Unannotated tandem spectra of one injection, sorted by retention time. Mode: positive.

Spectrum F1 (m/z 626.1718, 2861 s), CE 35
STRONG (> 25 %) | 603.443, 594.893, 607.559, 610.187, 608.620, 413.336, 580.628
MEDIUM (5–25 %) | 373.661, 551.963, 563.416, 225.972, 439.167, 611.872, 560.156, 428.711, 596.292, 556.136, 345.223, 377.055, 436.193, 270.879, 604.437, 570.183, 414.431, 536.075, 427.468, 553.178, 551.328, 397.474, 576.082, 544.819, 510.889, 446.426, 550.179, 393.419, 578.935

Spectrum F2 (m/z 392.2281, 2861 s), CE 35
STRONG (> 25 %) | 195.004, 375.006
MEDIUM (5–25 %) | 356.268, 374.137, 357.121
WEAK (≤ 5 %) | 135.045

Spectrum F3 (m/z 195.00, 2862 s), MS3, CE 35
STRONG (> 25 %) | 176.948, 135.015
MEDIUM (5–25 %) | 133.044, 95.459, 138.982, 124.962, 152.950
WEAK (≤ 5 %) | 120.858

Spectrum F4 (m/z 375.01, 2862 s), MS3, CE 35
STRONG (> 25 %) | 357.077, 285.155
MEDIUM (5–25 %) | 195.320, 338.821, 321.313, 168.677, 329.352, 330.353, 209.406
WEAK (≤ 5 %) | 251.036, 316.592, 267.254, 302.990

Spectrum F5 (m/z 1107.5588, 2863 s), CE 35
STRONG (> 25 %) | 901.531, 942.531, 821.812, 670.469, 1067.405, 925.297, 911.525, 615.340
MEDIUM (5–25 %) | 1021.122, 974.971, 729.549

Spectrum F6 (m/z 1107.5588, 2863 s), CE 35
STRONG (> 25 %) | 1092.809, 955.806, 615.333, 959.393, 457.357
MEDIUM (5–25 %) | 760.008, 478.445, 1090.231, 553.432, 599.748
WEAK (≤ 5 %) | 381.129, 484.210

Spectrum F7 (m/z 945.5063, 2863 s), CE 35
STRONG (> 25 %) | 615.428, 439.209, 597.371, 457.054, 421.384
MEDIUM (5–25 %) | 579.294, 379.429, 409.348, 764.999, 365.195, 411.373, 650.938, 419.144, 603.515, 326.928, 565.693, 598.130, 711.650, 553.000, 405.408, 890.064, 403.442, 571.331

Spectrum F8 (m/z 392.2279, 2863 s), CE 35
STRONG (> 25 %) | 194.991, 375.053
MEDIUM (5–25 %) | 374.348, 356.889, 356.095

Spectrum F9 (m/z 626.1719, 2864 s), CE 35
STRONG (> 25 %) | 608.259, 542.962, 602.950, 560.940, 413.146, 541.416, 617.743, 535.391, 429.961, 580.303, 532.761, 298.359, 544.772, 611.782, 493.184, 544.121, 421.278, 526.589, 292.694, 345.094
MEDIUM (5–25 %) | 589.356, 609.399, 565.790, 393.135, 279.309, 207.237, 428.790, 427.499, 529.014, 604.153, 583.268, 450.533, 509.851, 559.282, 464.958, 261.155

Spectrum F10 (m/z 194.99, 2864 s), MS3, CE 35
STRONG (> 25 %) | 135.122, 177.123
MEDIUM (5–25 %) | 124.933, 134.459, 138.971, 133.015

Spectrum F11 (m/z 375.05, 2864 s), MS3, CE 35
STRONG (> 25 %) | 346.608, 356.695, 339.280, 235.247, 251.972, 183.966, 182.997, 357.564, 90.687
MEDIUM (5–25 %) | 261.071, 195.139, 267.237, 207.160, 181.203

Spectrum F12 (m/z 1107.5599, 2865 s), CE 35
STRONG (> 25 %) | 973.743, 862.267, 1064.182, 439.335, 614.937, 918.890
MEDIUM (5–25 %) | 566.090, 509.491, 716.034, 961.367, 992.208

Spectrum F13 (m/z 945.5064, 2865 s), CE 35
STRONG (> 25 %) | 615.448, 439.257, 457.259, 421.310, 579.445, 597.475, 571.296
MEDIUM (5–25 %) | 614.845, 403.324, 927.458, 908.465, 381.125, 843.159, 881.354, 329.739, 553.321, 914.383, 739.638, 901.137, 922.425, 279.290, 589.344, 393.212, 765.653, 683.010, 813.279, 747.517, 815.680, 879.564, 535.521, 912.555
WEAK (≤ 5 %) | 395.101, 399.230, 784.324, 774.120, 377.369

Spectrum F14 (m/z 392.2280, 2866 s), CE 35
STRONG (> 25 %) | 194.991, 374.889
MEDIUM (5–25 %) | 356.915, 374.233, 135.097
WEAK (≤ 5 %) | 213.062

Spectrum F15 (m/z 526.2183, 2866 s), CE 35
STRONG (> 25 %) | 494.187

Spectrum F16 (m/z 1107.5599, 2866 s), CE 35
STRONG (> 25 %) | 977.206, 1053.448, 798.342, 1083.841, 397.448, 699.951, 633.907, 878.857, 540.263, 1011.324, 946.115

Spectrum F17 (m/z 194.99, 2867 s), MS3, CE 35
STRONG (> 25 %) | 177.073, 135.093
MEDIUM (5–25 %) | 139.041, 125.077, 149.064, 132.996, 159.036

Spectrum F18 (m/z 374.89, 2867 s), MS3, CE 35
STRONG (> 25 %) | 356.339, 252.367
MEDIUM (5–25 %) | 303.116, 357.220, 261.208, 194.607, 321.052
WEAK (≤ 5 %) | 274.257

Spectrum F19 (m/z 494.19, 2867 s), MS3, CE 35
STRONG (> 25 %) | 353.156
MEDIUM (5–25 %) | 466.346, 476.322
WEAK (≤ 5 %) | 450.288

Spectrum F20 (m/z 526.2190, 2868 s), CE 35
STRONG (> 25 %) | 494.163

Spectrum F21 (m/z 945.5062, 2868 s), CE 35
STRONG (> 25 %) | 439.298, 615.330, 597.271, 421.366, 909.948, 842.863, 457.280, 881.980, 783.336, 830.430, 876.871, 571.386, 782.498, 898.813, 575.058
MEDIUM (5–25 %) | 831.999, 890.544, 910.816, 874.099, 904.182, 403.182, 814.966, 833.455, 577.431, 843.653, 863.031, 463.474, 613.400, 765.072, 587.052, 579.417, 675.544, 732.410, 885.727, 880.718, 932.937

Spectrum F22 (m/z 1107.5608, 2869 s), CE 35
STRONG (> 25 %) | 1093.251, 859.306, 965.685, 1098.387, 867.382, 1091.035
MEDIUM (5–25 %) | 634.576, 1079.126, 681.189, 805.833, 910.426

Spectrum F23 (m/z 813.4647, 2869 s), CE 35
STRONG (> 25 %) | 615.422, 457.333, 439.409, 597.404
MEDIUM (5–25 %) | 633.046, 797.647, 579.240, 786.858, 799.087, 766.901, 777.494, 769.259, 687.367, 405.202, 757.118, 365.333, 420.995, 795.495, 537.351
WEAK (≤ 5 %) | 513.502, 625.666, 778.123, 626.550, 509.617, 381.404, 331.062, 569.584, 651.180, 781.280

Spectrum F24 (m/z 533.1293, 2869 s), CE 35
STRONG (> 25 %) | 285.098, 447.280
MEDIUM (5–25 %) | 515.185, 489.242

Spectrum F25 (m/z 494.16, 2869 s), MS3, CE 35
STRONG (> 25 %) | 353.182
MEDIUM (5–25 %) | 466.359, 476.278
WEAK (≤ 5 %) | 450.316, 325.268

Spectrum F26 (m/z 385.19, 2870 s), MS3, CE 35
STRONG (> 25 %) | 353.190, 357.212
MEDIUM (5–25 %) | 300.194, 297.194
WEAK (≤ 5 %) | 312.212

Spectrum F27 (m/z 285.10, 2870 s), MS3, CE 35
STRONG (> 25 %) | 270.158, 229.039, 225.075
MEDIUM (5–25 %) | 257.228, 145.062, 166.850, 235.354, 208.757
WEAK (≤ 5 %) | 267.125

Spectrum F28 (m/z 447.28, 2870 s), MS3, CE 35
STRONG (> 25 %) | 285.109

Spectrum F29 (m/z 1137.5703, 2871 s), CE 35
STRONG (> 25 %) | 998.561, 985.182
MEDIUM (5–25 %) | 1046.446, 914.508, 703.376, 486.004, 765.446, 964.979, 515.091, 878.453, 888.918

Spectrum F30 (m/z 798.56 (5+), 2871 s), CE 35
STRONG (> 25 %) | 973.225, 965.236, 980.289
MEDIUM (5–25 %) | 1996.623, 969.322, 1959.770, 961.677, 955.179, 955.883, 1950.416, 1888.415, 950.849, 783.540
WEAK (≤ 5 %) | 1933.191, 958.359

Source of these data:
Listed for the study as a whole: food metagenome, blank sample
Mass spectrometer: LTQ-FT (Thermo Fisher Scientific)
Sample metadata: food: Tofu; organism: food metagenome
Dataset: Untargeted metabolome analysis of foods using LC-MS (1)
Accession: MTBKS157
